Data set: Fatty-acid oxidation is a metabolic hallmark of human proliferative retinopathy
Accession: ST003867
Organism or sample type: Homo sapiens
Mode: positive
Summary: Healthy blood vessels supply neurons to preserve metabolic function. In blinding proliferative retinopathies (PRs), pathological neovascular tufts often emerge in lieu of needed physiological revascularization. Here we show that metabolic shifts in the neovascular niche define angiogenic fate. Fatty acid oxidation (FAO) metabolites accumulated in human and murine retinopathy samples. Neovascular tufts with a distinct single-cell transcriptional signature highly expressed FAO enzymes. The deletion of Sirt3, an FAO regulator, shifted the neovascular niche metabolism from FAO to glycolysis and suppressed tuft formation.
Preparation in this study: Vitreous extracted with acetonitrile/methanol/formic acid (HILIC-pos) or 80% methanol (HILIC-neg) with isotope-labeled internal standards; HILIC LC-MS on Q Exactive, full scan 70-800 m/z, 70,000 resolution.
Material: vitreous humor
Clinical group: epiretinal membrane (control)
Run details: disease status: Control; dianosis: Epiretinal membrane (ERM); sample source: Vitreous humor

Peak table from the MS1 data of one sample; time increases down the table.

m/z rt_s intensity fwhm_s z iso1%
94.065 531 1.9e5 6 - -
127.982 531 1.5e5 12 - -
102.536 531 8.0e4 13 - -
97.991 531 7.1e4 9 - -
125.983 531 6.9e4 4 - -
242.079 531 5.1e4 4 - -
107.086 531 4.9e4 27 - -
275.912 531 4.8e4 6 - -
208.039 531 7.4e5 15 - -
300.916 531 1.1e5 14 - -
385.902 531 8.9e4 12 - -
307.916 531 6.1e4 17 - -
152.947 532 4.1e5 20 - -
232.928 532 3.4e5 11 - -
111.039 532 3.2e5 14 - -
171.006 532 2.7e5 13 - -
273.955 532 2.3e5 12 - -
344.876 532 1.3e5 9 - -
273.917 532 7.1e4 15 - -
362.886 532 6.9e4 10 - -
339.069 532 6.1e4 15 - -
234.134 532 5.2e4 21 - -
474.834 532 5.2e4 8 - -
122.547 532 3.5e5 14 - -
91.028 532 9.5e4 5 - -
126.983 532 8.2e4 14 - -
77.039 532 5.4e4 5 - -
416.840 532 5.1e4 12 - -
262.165 533 6.5e5 5 1 14
79.018 533 1.5e5 10 - -
394.858 533 1.1e5 12 - -
259.937 533 6.7e4 9 - -
195.968 533 6.5e4 16 - -
209.043 533 5.6e4 13 - -
133.976 533 4.7e4 12 - -
141.000 533 7.5e5 4 - -
146.980 533 5.4e5 2 - -
296.971 533 3.5e5 10 1 8
99.531 533 3.3e5 10 - -
81.521 533 1.9e5 12 - -
